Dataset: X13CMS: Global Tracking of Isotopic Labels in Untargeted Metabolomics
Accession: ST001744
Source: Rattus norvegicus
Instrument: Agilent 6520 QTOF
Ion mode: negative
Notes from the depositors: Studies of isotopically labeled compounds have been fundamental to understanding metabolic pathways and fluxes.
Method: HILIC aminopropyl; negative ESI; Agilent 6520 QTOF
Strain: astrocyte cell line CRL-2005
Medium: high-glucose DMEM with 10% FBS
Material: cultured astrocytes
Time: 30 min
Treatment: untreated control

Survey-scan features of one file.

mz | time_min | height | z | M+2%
540.314 | 2.33 | 5.2e3 | - | -
221.053 | 2.36 | 6.9e3 | - | -
377.289 | 2.36 | 2.9e3 | - | -
274.061 | 2.37 | 3.5e3 | - | -
247.048 | 2.39 | 8.2e3 | - | -
119.067 | 2.39 | 4.4e3 | - | -
250.072 | 2.39 | 2.3e3 | - | -
715.598 | 2.42 | 2.9e3 | - | -
288.072 | 2.42 | 2.7e3 | - | -
409.223 | 2.42 | 2.5e3 | - | -
261.068 | 2.45 | 2.7e3 | - | -
411.236 | 2.45 | 2.6e3 | - | -
163.059 | 2.45 | 2.3e3 | - | -
307.192 | 2.47 | 1.0e4 | - | -
283.095 | 2.47 | 2.9e3 | - | -
746.496 | 2.47 | 2.8e3 | - | -
288.076 | 2.47 | 2.3e3 | - | -
151.047 | 2.47 | 2.2e3 | - | -
282.249 | 2.47 | 2.2e3 | - | -
519.258 | 2.48 | 6.3e3 | 1 | -
373.115 | 2.48 | 2.7e3 | - | -
441.251 | 2.48 | 2.6e3 | - | -
607.314 | 2.48 | 2.3e3 | 1 | -
568.355 | 2.50 | 6.2e3 | 1 | -
277.059 | 2.50 | 5.8e3 | - | -
367.219 | 2.50 | 5.3e3 | - | -
323.188 | 2.50 | 4.8e3 | - | -
277.114 | 2.50 | 3.6e3 | - | -
276.095 | 2.50 | 2.7e3 | - | -
734.405 | 2.50 | 2.3e3 | - | -
279.057 | 2.50 | 2.2e3 | - | -
397.222 | 2.52 | 4.2e3 | 1 | -
563.284 | 2.52 | 4.0e3 | 1 | 24
681.290 | 2.52 | 2.2e3 | - | -
353.201 | 2.53 | 9.0e3 | - | -
475.232 | 2.53 | 8.5e3 | 1 | -
287.087 | 2.53 | 8.5e3 | - | -
343.134 | 2.53 | 8.4e3 | - | -
459.199 | 2.53 | 6.8e3 | 1 | -
231.080 | 2.53 | 5.7e3 | - | -
566.340 | 2.53 | 3.4e3 | - | -
301.234 | 2.53 | 3.2e3 | - | -
450.257 | 2.53 | 2.4e3 | - | -
804.564 | 2.53 | 2.2e3 | 1 | -
241.080 | 2.55 | 1.0e4 | 1 | -
431.207 | 2.55 | 9.1e3 | 1 | -
122.974 | 2.55 | 2.9e3 | - | -
248.067 | 2.55 | 2.5e3 | - | -
295.168 | 2.55 | 2.2e3 | - | -
279.054 | 2.56 | 2.2e3 | - | -
211.071 | 2.58 | 7.6e3 | - | -
387.181 | 2.58 | 5.0e3 | - | -
304.078 | 2.58 | 3.6e3 | - | -
354.202 | 2.58 | 2.5e3 | - | -
251.102 | 2.59 | 2.7e3 | - | -
181.058 | 2.59 | 2.3e3 | - | -
194.055 | 2.61 | 3.7e3 | - | -
136.989 | 2.61 | 3.2e3 | - | -
137.081 | 2.61 | 2.6e3 | - | -
301.102 | 2.62 | 5.4e3 | - | -
144.044 | 2.62 | 2.6e3 | - | -
301.100 | 2.64 | 4.5e3 | - | -
304.081 | 2.64 | 3.2e3 | - | -
127.000 | 2.64 | 2.8e3 | - | -
309.172 | 2.67 | 8.2e3 | - | -
225.087 | 2.67 | 4.3e3 | - | -
255.026 | 2.69 | 3.2e3 | - | -
192.071 | 2.69 | 2.8e3 | - | -
286.100 | 2.70 | 4.2e3 | - | -
255.029 | 2.70 | 3.1e3 | - | -
341.197 | 2.72 | 8.3e3 | - | -
279.158 | 2.72 | 8.2e3 | - | -
695.305 | 2.75 | 5.4e3 | 1 | -
395.271 | 2.75 | 4.4e3 | 1 | -
844.591 | 2.75 | 3.8e3 | 1 | -
420.321 | 2.75 | 2.7e3 | - | -
397.219 | 2.75 | 2.4e3 | - | -
519.252 | 2.75 | 2.4e3 | - | -
818.572 | 2.77 | 5.7e3 | 1 | -
103.016 | 2.77 | 4.6e3 | - | -
816.564 | 2.77 | 3.7e3 | 1 | -
145.035 | 2.77 | 3.1e3 | - | -
791.543 | 2.77 | 3.0e3 | - | -
580.351 | 2.77 | 2.8e3 | - | -
156.001 | 2.78 | 7.8e3 | - | -
582.365 | 2.78 | 4.3e3 | - | -
245.088 | 2.80 | 4.1e3 | - | -
325.069 | 2.80 | 2.4e3 | - | -
116.960 | 2.81 | 3.8e3 | - | -
266.149 | 2.84 | 6.9e3 | - | -
156.999 | 2.84 | 5.8e3 | - | -
135.036 | 2.84 | 4.3e3 | - | -
194.938 | 2.84 | 3.3e3 | - | -
134.972 | 2.86 | 7.0e3 | - | -
344.979 | 2.86 | 3.3e3 | - | -
431.200 | 2.86 | 2.4e3 | - | -
267.140 | 2.89 | 3.5e3 | - | -
264.098 | 2.89 | 2.2e3 | - | -
537.248 | 2.91 | 2.8e3 | 1 | -
82.030 | 2.94 | 3.3e3 | - | -
158.044 | 2.94 | 3.3e3 | - | -
245.019 | 2.95 | 6.3e3 | - | -
180.055 | 2.97 | 2.3e3 | - | -
533.237 | 3.00 | 5.6e3 | - | -
263.044 | 3.00 | 4.1e3 | - | -
404.148 | 3.02 | 2.9e3 | 1 | -
251.120 | 3.06 | 2.4e3 | - | -
539.241 | 3.06 | 2.4e3 | - | -
245.020 | 3.08 | 8.0e3 | - | -
180.058 | 3.11 | 2.5e3 | - | -
147.029 | 3.11 | 2.5e3 | - | -
87.009 | 3.12 | 8.1e3 | - | -
176.982 | 3.12 | 6.1e3 | - | -
195.079 | 3.12 | 4.0e3 | - | -
221.054 | 3.12 | 3.3e3 | - | -
523.232 | 3.12 | 3.1e3 | - | -
230.985 | 3.12 | 2.5e3 | - | -
227.066 | 3.14 | 7.2e3 | - | -
287.090 | 3.14 | 4.6e3 | - | -
225.080 | 3.14 | 3.2e3 | - | -
189.039 | 3.14 | 3.1e3 | - | -
245.078 | 3.16 | 1.0e4 | - | -
117.019 | 3.17 | 5.9e3 | - | -
253.077 | 3.17 | 3.6e3 | - | -
174.953 | 3.17 | 2.2e3 | - | -
519.223 | 3.19 | 7.2e3 | 1 | 22
305.097 | 3.19 | 2.4e3 | - | -
225.078 | 3.22 | 2.9e3 | - | -
234.083 | 3.22 | 2.6e3 | - | -
337.179 | 3.25 | 2.6e3 | - | -
395.150 | 3.25 | 2.4e3 | - | -
290.066 | 3.27 | 2.2e3 | - | -
324.085 | 3.33 | 2.4e3 | - | -
180.059 | 3.34 | 2.9e3 | - | -
351.100 | 3.34 | 2.6e3 | - | -
180.997 | 3.36 | 2.2e3 | - | -
311.290 | 3.38 | 6.9e3 | - | -
245.010 | 3.39 | 6.6e3 | - | -
255.084 | 3.39 | 2.4e3 | - | -
98.950 | 3.41 | 5.7e3 | - | -
505.207 | 3.41 | 3.0e3 | 1 | -
351.106 | 3.42 | 2.8e3 | - | -
234.081 | 3.42 | 2.6e3 | - | -
275.101 | 3.42 | 2.3e3 | - | -
287.096 | 3.48 | 2.5e3 | - | -
323.167 | 3.52 | 3.2e3 | - | -
153.016 | 3.53 | 2.5e3 | - | -
270.045 | 3.55 | 8.8e3 | - | -
104.029 | 3.55 | 2.8e3 | - | -
135.063 | 3.56 | 8.9e3 | - | -
195.084 | 3.56 | 8.9e3 | - | -
194.986 | 3.59 | 8.7e3 | - | -
209.067 | 3.59 | 8.0e3 | - | -
375.128 | 3.59 | 2.9e3 | 1 | -
245.025 | 3.61 | 5.8e3 | - | -
130.992 | 3.62 | 2.7e3 | - | -
229.034 | 3.62 | 2.6e3 | - | -
145.033 | 3.62 | 2.6e3 | - | -
294.100 | 3.64 | 2.4e3 | - | -
283.129 | 3.66 | 2.8e3 | - | -
325.074 | 3.67 | 2.5e3 | - | -
309.152 | 3.72 | 3.4e3 | - | -
265.144 | 3.72 | 2.8e3 | - | -
275.103 | 3.72 | 2.3e3 | - | -
491.317 | 3.73 | 3.1e3 | 1 | -
324.084 | 3.75 | 2.2e3 | - | -
201.046 | 3.77 | 2.6e3 | - | -
245.084 | 3.78 | 3.5e3 | - | -
351.102 | 3.78 | 3.3e3 | - | -
556.319 | 3.78 | 2.4e3 | - | -
289.105 | 3.78 | 2.1e3 | - | -
288.103 | 3.80 | 4.2e3 | - | -
247.054 | 3.83 | 6.0e3 | - | -
100.986 | 3.84 | 8.0e3 | - | -
122.967 | 3.84 | 5.2e3 | - | -
56.996 | 3.86 | 7.4e3 | - | -
99.006 | 3.88 | 6.2e3 | - | -
188.938 | 3.88 | 4.8e3 | - | -
201.033 | 3.91 | 5.0e3 | - | -
166.956 | 3.91 | 3.6e3 | - | -
327.229 | 3.91 | 3.4e3 | - | -
298.148 | 3.91 | 2.2e3 | - | -
94.027 | 3.92 | 2.5e3 | - | -
94.005 | 3.92 | 2.3e3 | - | -
264.098 | 3.92 | 2.2e3 | - | -
201.030 | 3.97 | 5.3e3 | - | -
234.075 | 4.00 | 2.3e3 | - | -
163.059 | 4.02 | 7.1e3 | - | -
295.133 | 4.02 | 2.8e3 | - | -
305.245 | 4.02 | 2.3e3 | - | -
289.108 | 4.02 | 2.2e3 | - | -
229.051 | 4.03 | 9.2e3 | - | -
223.079 | 4.03 | 4.6e3 | - | -
230.995 | 4.03 | 4.4e3 | - | -
265.146 | 4.03 | 2.6e3 | - | -
244.067 | 4.03 | 2.5e3 | - | -
329.257 | 4.05 | 2.8e3 | - | -
251.094 | 4.05 | 2.8e3 | - | -
325.071 | 4.06 | 3.3e3 | - | -
265.143 | 4.06 | 2.9e3 | - | -
306.055 | 4.08 | 1.0e4 | - | -
641.565 | 4.08 | 8.4e3 | 1 | -
495.329 | 4.08 | 4.5e3 | - | -
527.327 | 4.08 | 3.5e3 | - | -
433.312 | 4.08 | 2.3e3 | - | -
568.533 | 4.09 | 5.3e3 | - | -
203.051 | 4.09 | 2.3e3 | - | -
279.037 | 4.11 | 8.6e3 | - | -
367.243 | 4.11 | 4.7e3 | - | -
265.047 | 4.11 | 4.5e3 | - | -
556.320 | 4.11 | 2.2e3 | - | -
281.034 | 4.12 | 3.9e3 | - | -
469.340 | 4.12 | 2.3e3 | - | -
365.263 | 4.16 | 6.9e3 | - | -
509.344 | 4.16 | 4.7e3 | - | -
248.985 | 4.16 | 2.8e3 | - | -
253.088 | 4.17 | 8.2e3 | - | -
286.270 | 4.17 | 3.8e3 | - | -
323.253 | 4.17 | 2.4e3 | - | -
449.342 | 4.19 | 3.5e3 | - | -
201.042 | 4.19 | 3.1e3 | - | -
303.085 | 4.20 | 8.6e3 | 1 | -
303.229 | 4.20 | 5.4e3 | - | -
265.044 | 4.20 | 4.8e3 | - | -
401.230 | 4.20 | 2.7e3 | - | -
194.986 | 4.20 | 2.7e3 | - | -
245.085 | 4.22 | 2.6e3 | - | -
234.079 | 4.22 | 2.6e3 | - | -
406.321 | 4.24 | 5.8e3 | - | -
163.003 | 4.28 | 3.5e3 | - | -
194.057 | 4.28 | 2.7e3 | - | -
194.938 | 4.28 | 2.3e3 | - | -
431.072 | 4.30 | 4.8e3 | - | -
289.103 | 4.31 | 2.2e3 | - | -
270.249 | 4.33 | 5.1e3 | - | -
281.032 | 4.33 | 3.5e3 | - | -
271.228 | 4.33 | 2.5e3 | - | -
107.049 | 4.34 | 3.8e3 | - | -
166.078 | 4.34 | 2.9e3 | - | -
282.110 | 4.36 | 2.5e3 | - | -
225.091 | 4.38 | 5.9e3 | - | -
269.055 | 4.38 | 2.3e3 | - | -
862.543 | 4.38 | 2.3e3 | - | -
145.028 | 4.41 | 2.9e3 | - | -
181.015 | 4.42 | 4.8e3 | - | -
244.065 | 4.42 | 3.1e3 | - | -
499.299 | 4.42 | 2.3e3 | - | -
226.083 | 4.44 | 3.0e3 | - | -
255.027 | 4.44 | 3.0e3 | - | -
203.001 | 4.45 | 6.1e3 | - | -
211.070 | 4.45 | 5.3e3 | - | -
833.509 | 4.45 | 2.8e3 | - | -
267.230 | 4.52 | 4.2e3 | - | -
339.208 | 4.55 | 5.8e3 | - | -
353.215 | 4.56 | 6.2e3 | - | -
144.991 | 4.59 | 1.0e4 | - | -
533.449 | 4.61 | 4.7e3 | - | -
156.998 | 4.63 | 4.3e3 | - | -
481.314 | 4.66 | 8.1e3 | - | -
233.057 | 4.66 | 4.7e3 | - | -
407.297 | 4.72 | 8.0e3 | - | -
467.300 | 4.74 | 6.3e3 | - | -
152.063 | 4.74 | 4.7e3 | - | -
254.219 | 4.77 | 4.5e3 | - | -
457.273 | 4.81 | 6.1e3 | - | -
473.222 | 4.83 | 2.9e3 | - | -
883.524 | 4.84 | 8.7e3 | 1 | -
476.317 | 4.84 | 6.2e3 | - | -
245.026 | 4.84 | 5.2e3 | - | -
885.539 | 4.88 | 1.1e4 | - | -
269.127 | 4.88 | 7.0e3 | - | -
249.159 | 4.88 | 3.6e3 | - | -
349.230 | 4.89 | 4.0e3 | - | -
233.063 | 4.89 | 3.1e3 | - | -
225.073 | 4.91 | 3.9e3 | - | -
339.199 | 4.91 | 3.6e3 | - | -
365.136 | 4.91 | 2.6e3 | - | -
449.190 | 4.95 | 6.0e3 | - | -
886.543 | 4.95 | 5.5e3 | - | -
182.065 | 4.95 | 2.5e3 | - | -
429.222 | 4.97 | 3.2e3 | - | -
478.299 | 4.97 | 2.3e3 | - | -
297.241 | 4.99 | 7.5e3 | - | -
303.087 | 5.00 | 2.2e3 | - | -
477.307 | 5.02 | 5.3e3 | - | -
339.194 | 5.02 | 3.2e3 | - | -
226.083 | 5.02 | 2.3e3 | - | -
554.338 | 5.02 | 2.2e3 | - | -
381.165 | 5.03 | 4.5e3 | - | -
859.523 | 5.03 | 2.7e3 | - | -
485.302 | 5.05 | 2.8e3 | - | -
421.140 | 5.05 | 2.5e3 | - | -
239.193 | 5.06 | 2.9e3 | - | -
504.348 | 5.08 | 5.6e3 | - | -
282.107 | 5.08 | 2.9e3 | - | -
245.090 | 5.08 | 2.6e3 | - | -
365.260 | 5.08 | 2.4e3 | - | -
157.121 | 5.09 | 2.4e3 | - | -
154.019 | 5.11 | 2.5e3 | - | -
857.508 | 5.11 | 2.3e3 | - | -
277.023 | 5.13 | 4.9e3 | - | -
233.060 | 5.13 | 2.8e3 | - | -
247.029 | 5.14 | 2.3e3 | - | -
182.059 | 5.14 | 2.2e3 | - | -
183.026 | 5.16 | 3.3e3 | - | -
365.139 | 5.16 | 2.7e3 | - | -
218.033 | 5.16 | 2.1e3 | - | -
225.068 | 5.17 | 4.6e3 | - | -
245.093 | 5.17 | 2.7e3 | - | -
628.195 | 5.20 | 6.1e3 | - | -
251.097 | 5.20 | 2.5e3 | - | -
835.522 | 5.20 | 2.4e3 | - | -
258.055 | 5.22 | 9.7e3 | - | -
228.203 | 5.22 | 8.8e3 | - | -
111.014 | 5.22 | 3.1e3 | - | -
484.175 | 5.22 | 2.9e3 | - | -
668.217 | 5.22 | 2.9e3 | - | -
461.305 | 5.22 | 2.4e3 | - | -
649.173 | 5.22 | 2.4e3 | - | -
87.041 | 5.24 | 3.5e3 | - | -
118.048 | 5.25 | 3.9e3 | - | -
479.313 | 5.25 | 2.8e3 | - | -
273.060 | 5.27 | 4.0e3 | - | -
282.021 | 5.27 | 2.4e3 | - | -
277.132 | 5.27 | 2.1e3 | - | -
171.026 | 5.28 | 6.9e3 | - | -
293.048 | 5.28 | 5.9e3 | - | -
382.106 | 5.28 | 3.0e3 | - | -
194.054 | 5.28 | 2.5e3 | - | -
339.190 | 5.30 | 3.0e3 | - | -
483.173 | 5.31 | 7.0e3 | - | -
298.114 | 5.31 | 4.8e3 | - | -
257.061 | 5.31 | 4.2e3 | - | -
182.066 | 5.31 | 3.6e3 | - | -
165.018 | 5.33 | 2.9e3 | - | -
887.552 | 5.41 | 3.9e3 | - | -
282.019 | 5.41 | 3.7e3 | - | -
407.281 | 5.41 | 3.4e3 | - | -
510.253 | 5.41 | 3.3e3 | - | -
833.509 | 5.42 | 5.0e3 | - | -
225.183 | 5.42 | 2.4e3 | - | -
194.989 | 5.44 | 2.5e3 | - | -
60.994 | 5.44 | 2.4e3 | - | -
277.131 | 5.44 | 2.2e3 | - | -
509.284 | 5.45 | 7.4e3 | - | -
330.172 | 5.47 | 2.6e3 | - | -
144.102 | 5.50 | 9.4e3 | - | -
172.986 | 5.50 | 3.2e3 | - | -
111.013 | 5.50 | 2.5e3 | - | -
253.080 | 5.50 | 2.4e3 | - | -
165.021 | 5.50 | 2.4e3 | - | -
629.206 | 5.52 | 6.6e3 | - | -
437.302 | 5.52 | 4.3e3 | - | -
269.221 | 5.53 | 4.9e3 | - | -
202.065 | 5.53 | 3.2e3 | - | -
176.090 | 5.55 | 6.1e3 | - | -
269.134 | 5.58 | 6.4e3 | - | -
862.544 | 5.58 | 3.9e3 | 1 | -
202.063 | 5.58 | 3.0e3 | - | -
277.030 | 5.58 | 2.6e3 | - | -
233.049 | 5.58 | 2.3e3 | - | -
213.184 | 5.59 | 8.9e3 | - | -
57.976 | 5.59 | 8.5e3 | - | -
238.038 | 5.59 | 2.2e3 | - | -
269.217 | 5.61 | 4.9e3 | - | -
450.161 | 5.61 | 3.5e3 | - | -
450.155 | 5.63 | 3.6e3 | - | -
245.089 | 5.63 | 2.2e3 | - | -
861.540 | 5.64 | 7.3e3 | - | -
119.975 | 5.64 | 3.9e3 | - | -
441.168 | 5.66 | 2.8e3 | - | -
385.077 | 5.69 | 2.5e3 | - | -
262.063 | 5.69 | 2.3e3 | - | -
333.089 | 5.72 | 4.3e3 | - | -
233.046 | 5.72 | 2.3e3 | - | -
177.039 | 5.74 | 3.6e3 | - | -
449.263 | 5.74 | 3.0e3 | - | -
196.010 | 5.74 | 2.5e3 | - | -
97.029 | 5.75 | 2.1e3 | - | -
134.046 | 5.77 | 2.2e3 | - | -
263.086 | 5.80 | 3.8e3 | - | -
244.065 | 5.83 | 8.1e3 | - | -
245.032 | 5.83 | 4.1e3 | - | -
219.043 | 5.84 | 3.8e3 | - | -
202.066 | 5.86 | 3.4e3 | - | -
383.108 | 5.88 | 4.4e3 | - | -
203.052 | 5.89 | 7.7e3 | - | -
238.091 | 5.89 | 3.5e3 | - | -
100.040 | 5.92 | 8.3e3 | - | -
142.048 | 5.96 | 5.3e3 | - | -
299.198 | 5.96 | 4.9e3 | - | -
299.254 | 5.96 | 3.8e3 | - | -
221.083 | 5.97 | 4.8e3 | - | -
347.105 | 5.99 | 5.2e3 | - | -
479.287 | 5.99 | 4.0e3 | - | -
367.063 | 6.02 | 1.1e4 | - | -
324.163 | 6.06 | 4.8e3 | - | -
263.016 | 6.14 | 7.6e3 | - | -
306.966 | 6.16 | 6.9e3 | - | -
291.069 | 6.19 | 1.1e4 | - | -
